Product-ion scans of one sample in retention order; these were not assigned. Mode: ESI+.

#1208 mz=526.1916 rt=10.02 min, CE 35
peak	Ion m/z	I [%]
1	410.928	33
2	411.959	100
3	412.933	61
4	430.127	3
5	451.800	3
6	452.937	4
7	466.883	3
8	482.831	3

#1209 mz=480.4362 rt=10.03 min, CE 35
peak	Ion m/z	I [%]
1	273.799	15
2	347.249	16
3	349.890	16
4	350.940	100
5	366.812	64
6	406.994	14
7	434.202	35
8	435.117	30
9	438.131	28
10	442.854	16
11	453.065	27
12	459.015	26
13	468.444	39
14	470.761	17

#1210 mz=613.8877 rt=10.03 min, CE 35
peak	Ion m/z	I [%]
1	214.833	22
2	459.303	9
3	480.057	6
4	483.833	12
5	499.074	11
6	499.935	14
7	501.401	10
8	541.005	9
9	556.917	8
10	558.996	7
11	567.851	100
12	583.850	8
13	585.137	49
14	586.043	9

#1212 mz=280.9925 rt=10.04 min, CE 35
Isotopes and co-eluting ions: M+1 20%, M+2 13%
peak	Ion m/z	I [%]
1	106.952	8
2	128.139	28
3	224.026	8
4	235.175	37
5	236.003	10
6	236.880	31
7	239.169	12
8	239.867	100
9	248.875	8
10	252.909	50
11	263.177	36
12	264.985	38
13	272.147	12
14	273.143	27

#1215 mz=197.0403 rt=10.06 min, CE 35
peak	Ion m/z	I [%]
1	104.970	7
2	136.882	14
3	139.067	13
4	152.867	100
5	154.989	12
6	155.910	17
7	167.028	13
8	168.965	28
9	170.019	9
10	175.077	8
11	176.194	73
12	176.858	13
13	179.138	13
14	184.234	8

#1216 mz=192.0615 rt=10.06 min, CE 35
peak	Ion m/z	I [%]
1	118.971	13
2	134.897	24
3	144.900	10
4	149.914	61
5	150.996	100
6	164.021	14
7	170.998	95
8	172.982	15
9	174.136	13
10	177.024	12
11	179.056	7
12	179.900	74
13	189.175	19
14	190.022	8

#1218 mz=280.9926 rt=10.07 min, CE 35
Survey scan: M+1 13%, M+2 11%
peak	Ion m/z	I [%]
1	128.132	13
2	165.095	15
3	194.016	14
4	225.134	23
5	234.975	38
6	236.148	13
7	236.835	33
8	239.157	20
9	239.957	100
10	248.853	12
11	253.004	77
12	263.066	47
13	265.160	62
14	270.949	19

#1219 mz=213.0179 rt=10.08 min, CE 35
peak	Ion m/z	I [%]
1	87.996	8
2	98.892	7
3	109.145	10
4	126.942	11
5	167.086	45
6	168.886	35
7	169.906	13
8	171.892	100
9	176.970	8
10	183.050	27
11	185.040	15
12	185.988	11
13	192.226	19
14	195.060	48

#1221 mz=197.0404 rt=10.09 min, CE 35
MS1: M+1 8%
peak	Ion m/z	I [%]
1	80.968	7
2	84.909	49
3	105.002	43
4	119.059	14
5	123.959	8
6	127.109	13
7	151.063	50
8	152.988	100
9	155.001	8
10	155.928	54
11	161.031	7
12	168.964	36
13	176.126	67
14	179.135	69

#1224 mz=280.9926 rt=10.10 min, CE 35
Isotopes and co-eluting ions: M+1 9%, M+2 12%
peak	Ion m/z	I [%]
1	128.056	8
2	165.053	22
3	223.261	10
4	225.101	8
5	234.957	36
6	236.230	7
7	237.045	23
8	239.120	25
9	239.954	100
10	249.288	13
11	252.864	18
12	255.182	7
13	262.969	37
14	265.051	66

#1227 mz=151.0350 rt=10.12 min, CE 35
peak	Ion m/z	I [%]
1	109.971	100
2	127.902	4

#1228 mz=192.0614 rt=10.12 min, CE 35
peak	Ion m/z	I [%]
1	119.072	58
2	120.922	10
3	135.859	16
4	149.873	41
5	150.930	100
6	156.132	8
7	162.069	24
8	163.039	16
9	163.932	13
10	170.915	93
11	174.070	19
12	179.820	55
13	184.808	14
14	188.919	23

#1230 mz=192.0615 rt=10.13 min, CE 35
peak	Ion m/z	I [%]
1	94.997	18
2	109.978	7
3	118.919	40
4	135.030	9
5	144.985	10
6	146.008	27
7	146.974	11
8	148.065	31
9	150.039	60
10	150.842	57
11	156.116	83
12	164.129	51
13	171.182	100
14	174.003	23

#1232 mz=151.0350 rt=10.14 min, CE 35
peak	Ion m/z	I [%]
1	109.911	100
2	127.862	5

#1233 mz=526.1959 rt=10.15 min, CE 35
peak	Ion m/z	I [%]
1	396.861	18
2	411.011	59
3	412.082	100
4	413.034	26
5	430.853	10
6	452.978	27
7	466.954	23
8	470.966	6
9	480.082	11
10	482.806	11
11	484.904	9
12	491.337	19
13	501.212	6
14	512.055	8

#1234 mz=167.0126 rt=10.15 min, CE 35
peak	Ion m/z	I [%]
1	125.832	100
2	146.274	3

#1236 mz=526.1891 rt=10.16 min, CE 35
peak	Ion m/z	I [%]
1	198.863	14
2	214.904	10
3	281.885	5
4	371.834	4
5	411.152	40
6	412.024	100
7	413.077	93
8	430.109	6
9	453.217	10
10	466.983	33
11	471.015	7
12	480.050	13
13	482.680	10
14	507.932	16

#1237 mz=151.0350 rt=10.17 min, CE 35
peak	Ion m/z	I [%]
1	109.895	100
2	127.890	5

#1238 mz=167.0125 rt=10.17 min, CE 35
peak	Ion m/z	I [%]
1	85.009	20
2	120.938	47
3	122.947	23
4	128.945	6
5	139.003	71
6	148.990	100
7	153.957	10
8	158.092	24
9	159.006	6

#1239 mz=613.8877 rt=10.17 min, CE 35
peak	Ion m/z	I [%]
1	356.929	28
2	360.951	18
3	384.249	23
4	468.057	13
5	475.767	15
6	500.103	18
7	535.472	14
8	540.846	21
9	565.488	34
10	566.474	38
11	567.892	100
12	584.494	48
13	590.062	70
14	591.195	12

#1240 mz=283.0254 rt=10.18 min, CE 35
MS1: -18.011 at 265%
peak	Ion m/z	I [%]
1	109.009	2
2	134.999	3
3	236.875	5
4	241.910	100
5	247.292	5
6	259.761	16
7	265.259	11
8	266.958	2

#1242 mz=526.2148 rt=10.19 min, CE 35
peak	Ion m/z	I [%]
1	302.015	11
2	363.794	10
3	411.870	100
4	413.056	37
5	452.354	13
6	467.030	38
7	470.924	17
8	482.892	12
9	483.702	13
10	489.380	19
11	498.111	13
12	503.402	8
13	507.993	8
14	517.869	14

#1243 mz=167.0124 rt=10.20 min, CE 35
peak	Ion m/z	I [%]
1	70.920	3
2	79.008	7
3	94.888	9
4	105.066	5
5	108.985	3
6	110.083	7
7	121.000	41
8	123.077	8
9	123.974	5
10	136.984	4
11	138.879	62
12	139.848	11
13	143.886	30
14	149.055	100

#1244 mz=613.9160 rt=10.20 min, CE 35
peak	Ion m/z	I [%]
1	356.099	60
2	357.162	50
3	358.191	26
4	413.943	71
5	462.836	42
6	500.800	100
7	540.811	31
8	543.163	68
9	567.746	22
10	568.428	28
11	576.085	32
12	585.386	22
13	595.219	35
14	597.608	75

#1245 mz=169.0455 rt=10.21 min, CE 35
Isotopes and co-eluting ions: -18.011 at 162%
peak	Ion m/z	I [%]
1	127.943	100
2	145.904	5

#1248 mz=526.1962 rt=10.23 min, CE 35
peak	Ion m/z	I [%]
1	398.880	25
2	410.957	77
3	411.897	61
4	416.848	18
5	452.931	23
6	461.452	28
7	466.459	62
8	471.007	61
9	479.847	69
10	482.435	33
11	498.784	81
12	502.923	60
13	503.830	18
14	507.575	100

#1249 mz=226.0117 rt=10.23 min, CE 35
peak	Ion m/z	I [%]
1	184.912	100
2	202.190	2
3	202.897	14
4	205.134	4
5	208.088	2

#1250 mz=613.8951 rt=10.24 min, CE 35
peak	Ion m/z	I [%]
1	283.247	28
2	359.247	22
3	429.962	40
4	459.405	15
5	463.990	21
6	540.833	100
7	565.693	26
8	585.640	32
9	597.362	40
10	600.879	75
11	605.090	87
12	606.366	44

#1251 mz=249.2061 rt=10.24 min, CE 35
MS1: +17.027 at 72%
peak	Ion m/z	I [%]
1	100.861	5
2	114.902	30
3	117.072	11
4	173.071	100
5	174.893	6
6	193.222	2
7	203.001	5
8	222.033	2
9	230.916	11
10	237.027	2

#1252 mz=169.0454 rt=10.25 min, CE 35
peak	Ion m/z	I [%]
1	127.928	100
2	145.896	6

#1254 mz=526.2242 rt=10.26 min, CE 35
peak	Ion m/z	I [%]
1	358.651	15
2	370.186	22
3	411.865	38
4	412.975	62
5	414.921	28
6	416.780	37
7	426.163	17
8	440.194	17
9	463.306	16
10	467.130	82
11	480.008	100
12	505.103	17
13	507.968	78
14	511.455	61

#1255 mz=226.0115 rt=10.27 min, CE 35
peak	Ion m/z	I [%]
1	179.991	3
2	181.881	3
3	184.920	100
4	202.917	17
5	205.154	5
6	207.171	2
7	208.194	3
8	209.174	2
9	214.140	3

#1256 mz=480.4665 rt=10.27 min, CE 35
peak	Ion m/z	I [%]
1	350.742	29
2	367.181	58
3	405.717	60
4	408.057	32
5	421.412	35
6	433.855	73
7	435.063	100
8	444.728	48
9	450.381	32
10	459.372	38
11	460.176	38
12	462.279	37
13	465.432	41
14	467.809	37

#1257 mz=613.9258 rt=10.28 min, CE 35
peak	Ion m/z	I [%]
1	269.142	100
2	282.097	38
3	358.277	17
4	492.204	14
5	540.823	14
6	567.955	35
7	590.281	57
8	591.885	56
9	595.298	35
10	597.241	16

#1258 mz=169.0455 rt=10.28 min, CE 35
peak	Ion m/z	I [%]
1	127.920	100
2	145.876	5

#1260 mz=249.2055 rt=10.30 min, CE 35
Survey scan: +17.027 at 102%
peak	Ion m/z	I [%]
1	114.863	38
2	116.934	15
3	158.977	4
4	173.062	100
5	175.014	13
6	192.210	2
7	193.119	4
8	203.001	15
9	205.047	5
10	207.930	4
11	231.097	19

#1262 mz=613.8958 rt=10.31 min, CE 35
peak	Ion m/z	I [%]
1	437.150	29
2	455.115	22
3	500.965	21
4	520.222	100
5	567.711	21
6	569.448	27
7	578.350	22
8	590.718	51
9	591.678	38
10	595.851	48
11	596.524	27

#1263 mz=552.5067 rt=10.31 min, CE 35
peak	Ion m/z	I [%]
1	222.800	69
2	329.009	34
3	354.359	54
4	423.081	36
5	444.385	30
6	479.165	32
7	492.990	50
8	505.720	27
9	506.411	30
10	507.355	29
11	522.936	100
12	524.789	47
13	536.876	38
14	540.478	45

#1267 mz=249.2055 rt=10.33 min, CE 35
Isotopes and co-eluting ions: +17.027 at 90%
peak	Ion m/z	I [%]
1	114.960	32
2	116.915	14
3	132.869	3
4	134.868	3
5	158.918	2
6	172.945	100
7	174.845	6
8	188.817	2
9	193.134	3
10	203.111	18
11	204.986	5
12	208.053	2
13	231.175	11

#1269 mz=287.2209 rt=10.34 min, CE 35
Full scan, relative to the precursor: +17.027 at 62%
peak	Ion m/z	I [%]
1	124.847	9
2	161.038	10
3	174.929	13
4	187.038	15
5	198.968	11
6	222.926	26
7	225.026	38
8	227.225	14
9	228.144	14
10	229.044	9
11	241.085	12
12	245.976	100
13	258.960	11
14	269.139	49

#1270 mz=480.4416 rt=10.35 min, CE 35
peak	Ion m/z	I [%]
1	282.314	13
2	312.169	16
3	318.195	11
4	333.112	13
5	346.116	20
6	387.180	13
7	435.217	57
8	449.159	21
9	450.471	25
10	457.485	100
11	459.222	14
12	463.229	13
13	464.408	19
14	466.975	20

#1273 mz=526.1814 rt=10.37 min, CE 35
peak	Ion m/z	I [%]
1	411.896	18
2	428.870	18
3	435.949	76
4	470.191	22
5	477.301	59
6	483.065	29
7	493.593	36
8	495.519	18
9	496.986	44
10	502.858	100
11	504.304	27
12	508.154	26
13	510.548	94
14	517.474	70

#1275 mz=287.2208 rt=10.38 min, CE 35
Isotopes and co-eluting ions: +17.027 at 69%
peak	Ion m/z	I [%]
1	125.033	35
2	148.889	13
3	162.971	18
4	186.779	19
5	224.942	50
6	228.133	18
7	241.004	27
8	243.111	13
9	245.288	35
10	246.048	85
11	246.857	11
12	255.039	14
13	263.894	35
14	269.234	100

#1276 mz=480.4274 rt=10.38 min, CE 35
peak	Ion m/z	I [%]
1	420.268	10
2	421.242	76
3	425.507	37
4	428.074	33
5	430.271	12
6	433.990	100
7	435.083	41
8	455.078	31
9	457.063	44
10	457.724	24
11	462.026	28
12	463.317	33
13	464.899	67
14	469.145	46

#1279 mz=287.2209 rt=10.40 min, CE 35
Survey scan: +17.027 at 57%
peak	Ion m/z	I [%]
1	162.993	15
2	175.871	11
3	189.031	8
4	213.265	12
5	222.791	20
6	224.969	36
7	228.094	18
8	241.037	31
9	243.011	16
10	244.847	9
11	245.937	51
12	266.313	18
13	269.115	100
14	278.324	20

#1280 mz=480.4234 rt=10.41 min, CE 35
peak	Ion m/z	I [%]
1	208.915	21
2	350.898	27
3	394.128	33
4	408.277	14
5	420.969	73
6	433.961	40
7	434.967	52
8	435.786	57
9	439.144	21
10	444.133	100
11	448.223	88
12	448.961	86
13	457.255	96
14	463.562	31

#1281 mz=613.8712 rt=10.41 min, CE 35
peak	Ion m/z	I [%]
1	221.199	14
2	356.859	35
3	400.357	26
4	455.123	13
5	468.033	14
6	497.383	12
7	549.109	34
8	567.110	62
9	567.925	47
10	581.639	14
11	590.730	72
12	597.623	14
13	604.341	100
14	605.004	16

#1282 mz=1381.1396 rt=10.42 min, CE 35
peak	Ion m/z	I [%]
1	1366.465	100

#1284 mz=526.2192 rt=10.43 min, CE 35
peak	Ion m/z	I [%]
1	327.906	5
2	417.958	17
3	453.186	10
4	469.072	14
5	474.294	4
6	479.738	83
7	485.565	9
8	488.107	10
9	496.423	6
10	503.316	100
11	506.135	13
12	516.856	15

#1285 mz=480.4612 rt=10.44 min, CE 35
peak	Ion m/z	I [%]
1	281.046	13
2	283.181	63
3	390.074	29
4	399.152	33
5	407.736	41
6	421.404	82
7	425.861	16
8	434.001	94
9	435.082	100
10	443.944	13
11	457.105	59
12	462.694	12
13	471.447	94
14	474.938	54

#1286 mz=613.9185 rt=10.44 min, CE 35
peak	Ion m/z	I [%]
1	267.917	20
2	269.989	27
3	357.102	22
4	400.262	18
5	484.956	22
6	497.070	27
7	499.294	78
8	536.325	70
9	559.021	63
10	567.914	34
11	579.176	46
12	582.007	19
13	591.003	100
14	602.295	65

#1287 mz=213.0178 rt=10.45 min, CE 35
peak	Ion m/z	I [%]
1	94.870	19
2	96.974	19
3	111.022	13
4	121.128	9
5	138.966	10
6	149.116	11
7	169.001	12
8	170.980	10
9	171.944	35
10	177.091	25
11	181.084	10
12	185.211	12
13	195.018	100
14	203.980	9

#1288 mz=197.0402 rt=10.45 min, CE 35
peak	Ion m/z	I [%]
1	104.991	100
2	119.044	64
3	137.082	31
4	141.049	15
5	150.947	65
6	153.058	62
7	155.842	44
8	161.110	39
9	166.995	15
10	169.098	16
11	173.977	29
12	179.109	88
13	185.211	56
14	187.991	22

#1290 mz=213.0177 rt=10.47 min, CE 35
peak	Ion m/z	I [%]
1	82.964	9
2	93.018	5
3	95.023	6
4	97.049	5
5	111.105	4
6	123.165	8
7	153.047	6
8	156.887	9
9	169.116	11
10	171.999	38
11	183.158	9
12	194.087	5
13	195.085	100
14	200.882	9

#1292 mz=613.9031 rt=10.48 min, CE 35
peak	Ion m/z	I [%]
1	358.239	52
2	466.875	42
3	468.115	18
4	497.306	40
5	513.333	44
6	530.151	23
7	532.025	92
8	548.331	65
9	551.786	36
10	554.772	16
11	567.599	100
12	578.001	30
13	589.785	14
14	597.597	35

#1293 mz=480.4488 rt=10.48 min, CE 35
peak	Ion m/z	I [%]
1	140.912	8
2	287.183	9
3	289.060	11
4	310.348	12
5	334.004	26
6	361.137	7
7	367.838	4
8	417.174	31
9	421.327	5
10	434.028	100
11	436.226	14
12	443.904	13
13	450.395	32
14	462.006	22

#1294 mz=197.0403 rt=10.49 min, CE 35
peak	Ion m/z	I [%]
1	104.898	100
2	119.004	22
3	133.078	11
4	137.042	21
5	139.976	14
6	141.110	26
7	150.835	45
8	153.020	50
9	156.014	60
10	160.997	11
11	165.986	12
12	169.027	12
13	179.052	69
14	185.143	9

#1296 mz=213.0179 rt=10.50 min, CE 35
peak	Ion m/z	I [%]
1	87.978	6
2	97.953	12
3	143.077	6
4	155.093	7
5	167.000	45
6	169.161	11
7	171.026	7
8	171.961	23
9	177.184	33
10	189.941	7
11	192.018	26
12	194.999	100
13	195.863	6
14	204.153	12

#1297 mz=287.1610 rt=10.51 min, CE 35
peak	Ion m/z	I [%]
1	163.054	9
2	174.964	33
3	188.943	10
4	198.988	14
5	213.160	14
6	222.968	40
7	225.000	36
8	228.237	13
9	241.167	21
10	242.956	100
11	246.062	31
12	255.050	7
13	269.161	56
14	270.275	9

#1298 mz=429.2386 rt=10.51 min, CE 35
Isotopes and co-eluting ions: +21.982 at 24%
peak	Ion m/z	I [%]
1	173.087	10
2	282.909	26
3	299.185	83
4	300.325	15
5	314.890	82
6	319.034	14
7	331.263	48
8	366.072	17
9	367.027	15
10	370.280	9
11	382.985	100
12	384.865	10
13	400.785	55
14	410.717	17

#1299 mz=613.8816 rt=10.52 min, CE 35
peak	Ion m/z	I [%]
1	215.927	10
2	252.112	9
3	357.011	23
4	385.111	13
5	397.210	10
6	458.367	14
7	468.237	17
8	500.351	17
9	529.067	89
10	530.309	58
11	566.295	9
12	567.781	100
13	595.360	29
14	596.145	18

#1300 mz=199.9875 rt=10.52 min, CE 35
peak	Ion m/z	I [%]
1	97.031	2
2	122.135	2
3	158.853	100
4	181.108	2

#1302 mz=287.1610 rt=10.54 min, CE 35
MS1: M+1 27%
peak	Ion m/z	I [%]
1	111.106	9
2	123.026	7
3	125.126	11
4	159.093	11
5	160.943	6
6	175.039	26
7	222.996	7
8	224.997	44
9	228.804	14
10	241.027	57
11	243.001	100
12	245.847	31
13	264.726	10
14	269.183	57

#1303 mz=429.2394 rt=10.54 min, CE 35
peak	Ion m/z	I [%]
1	130.008	15
2	253.983	21
3	282.944	35
4	285.270	18
5	286.861	13
6	299.149	31
7	312.046	18
8	315.188	26
9	340.964	29
10	344.733	16
11	382.954	100
12	383.663	11
13	401.028	22
14	411.242	40

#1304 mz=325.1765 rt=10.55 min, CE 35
peak	Ion m/z	I [%]
1	212.153	4
2	268.098	100
3	269.137	41
4	308.101	3

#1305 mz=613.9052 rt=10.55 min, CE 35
peak	Ion m/z	I [%]
1	358.354	5
2	384.146	12
3	416.077	12
4	445.797	6
5	451.102	8
6	466.971	34
7	500.291	10
8	528.336	22
9	529.659	91
10	530.331	17
11	550.257	10
12	567.944	100
13	596.083	10
14	597.154	14

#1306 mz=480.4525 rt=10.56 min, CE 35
peak	Ion m/z	I [%]
1	278.258	3
2	312.877	3
3	323.367	10
4	327.304	7
5	334.209	71
6	336.890	9
7	367.093	44
8	396.037	100
9	396.961	64
10	421.850	3
11	434.011	44
12	439.739	11
13	456.760	6
14	462.459	5

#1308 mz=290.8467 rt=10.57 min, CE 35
peak	Ion m/z	I [%]
1	206.848	100

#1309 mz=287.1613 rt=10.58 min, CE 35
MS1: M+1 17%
peak	Ion m/z	I [%]
1	124.154	3
2	125.032	11
3	160.985	4
4	174.986	15
5	180.043	4
6	187.037	5
7	215.205	6
8	223.162	13
9	225.115	10
10	240.944	44
11	242.968	100
12	245.923	7
13	269.141	21
14	278.305	4

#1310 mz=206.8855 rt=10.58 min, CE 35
peak	Ion m/z	I [%]
1	107.116	13
2	129.087	9
3	132.932	32
4	144.879	25
5	150.036	12
6	151.025	85
7	153.127	20
8	160.986	11
9	164.991	18
10	166.077	16
11	178.917	10
12	188.891	100
13	192.101	11
14	198.092	16

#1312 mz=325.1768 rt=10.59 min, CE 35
peak	Ion m/z	I [%]
1	212.112	4
2	240.975	2
3	268.104	100
4	269.153	42
5	307.064	2

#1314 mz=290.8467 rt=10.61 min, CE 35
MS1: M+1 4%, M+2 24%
peak	Ion m/z	I [%]
1	206.827	100

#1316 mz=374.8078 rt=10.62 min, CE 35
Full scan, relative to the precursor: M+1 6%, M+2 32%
peak	Ion m/z	I [%]
1	223.053	12
2	290.754	100

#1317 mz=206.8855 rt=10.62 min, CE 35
peak	Ion m/z	I [%]
1	88.889	22
2	145.085	20
3	149.956	13
4	151.104	100
5	166.037	47
6	180.147	24
7	183.934	6
8	189.199	15
9	190.914	25

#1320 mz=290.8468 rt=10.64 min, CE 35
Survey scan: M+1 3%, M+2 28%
peak	Ion m/z	I [%]
1	206.833	100

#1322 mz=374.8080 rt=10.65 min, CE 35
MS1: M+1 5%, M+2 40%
peak	Ion m/z	I [%]
1	223.073	8
2	290.771	100

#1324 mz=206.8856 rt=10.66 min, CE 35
peak	Ion m/z	I [%]
1	106.907	21
2	131.077	8
3	133.043	76
4	149.970	26
5	151.056	100
6	163.085	31
7	176.947	49
8	188.992	36
9	191.173	17

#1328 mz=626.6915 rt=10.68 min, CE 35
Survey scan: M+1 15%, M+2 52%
peak	Ion m/z	I [%]
1	458.507	15
2	542.433	100

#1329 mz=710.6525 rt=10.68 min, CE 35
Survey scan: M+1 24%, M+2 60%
peak	Ion m/z	I [%]
1	290.825	6
2	458.536	23
3	542.416	100
4	625.716	4
5	626.361	19

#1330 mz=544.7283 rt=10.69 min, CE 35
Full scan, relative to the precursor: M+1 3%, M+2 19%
peak	Ion m/z	I [%]
1	290.766	7
2	292.793	9
3	376.734	5
4	458.505	19
5	459.913	12
6	460.536	100

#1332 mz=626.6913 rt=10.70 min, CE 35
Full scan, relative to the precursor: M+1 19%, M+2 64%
peak	Ion m/z	I [%]
1	458.483	17
2	542.457	100

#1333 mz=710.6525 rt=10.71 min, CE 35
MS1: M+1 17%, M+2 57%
peak	Ion m/z	I [%]
1	290.931	5
2	374.713	2
3	458.528	26
4	542.450	100
5	626.295	21

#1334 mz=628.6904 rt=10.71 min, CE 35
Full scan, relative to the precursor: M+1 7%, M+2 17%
peak	Ion m/z	I [%]
1	290.777	2
2	458.109	2
3	458.762	5
4	460.009	2
5	542.557	14
6	543.828	9
7	544.477	100

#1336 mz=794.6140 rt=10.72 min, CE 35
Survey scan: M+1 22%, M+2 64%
peak	Ion m/z	I [%]
1	290.805	5
2	458.469	19
3	542.468	100
4	625.751	7
5	626.357	32
6	709.777	15
7	710.420	40

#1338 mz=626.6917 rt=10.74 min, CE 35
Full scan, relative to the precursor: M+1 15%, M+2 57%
peak	Ion m/z	I [%]
1	458.493	15
2	542.463	100

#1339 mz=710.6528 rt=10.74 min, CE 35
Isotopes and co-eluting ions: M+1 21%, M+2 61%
peak	Ion m/z	I [%]
1	290.835	5
2	457.959	3
3	542.455	100
4	625.654	3
5	626.380	18

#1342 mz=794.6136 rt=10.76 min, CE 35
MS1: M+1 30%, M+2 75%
peak	Ion m/z	I [%]
1	290.813	5
2	542.426	100
3	625.700	7
4	626.350	32
5	709.474	7
6	710.224	52

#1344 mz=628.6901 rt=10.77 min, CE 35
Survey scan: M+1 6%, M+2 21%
peak	Ion m/z	I [%]
1	458.522	4
2	542.549	13
3	544.453	100

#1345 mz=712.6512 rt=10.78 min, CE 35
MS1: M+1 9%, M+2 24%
peak	Ion m/z	I [%]
1	290.735	5
2	292.867	3
3	374.363	2
4	376.729	2
5	458.437	15
6	460.026	5
7	460.716	18
8	542.397	31
9	543.853	23
10	544.629	100
11	626.565	4
12	627.715	8
13	628.473	25

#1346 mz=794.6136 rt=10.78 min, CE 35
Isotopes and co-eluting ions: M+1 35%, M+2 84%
peak	Ion m/z	I [%]
1	290.818	4
2	458.653	19
3	542.445	100
4	626.318	42
5	709.578	5
6	710.247	49

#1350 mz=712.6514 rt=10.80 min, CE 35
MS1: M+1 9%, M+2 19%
peak	Ion m/z	I [%]
1	290.764	3
2	292.826	4
3	458.538	12
4	460.002	6
5	460.680	19
6	542.414	38
7	543.813	17
8	544.518	100
9	626.734	4
10	627.758	8
11	628.529	23

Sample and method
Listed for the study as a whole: Petroselinum crispum, blank sample
Acquired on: LTQ-FT (Thermo Fisher Scientific)
Sample: cultivar: Paramount; treatment: greenhouse grown; organism: Petroselinum crispum; tissue: shoot
Data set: LC-MS analysis of parsley
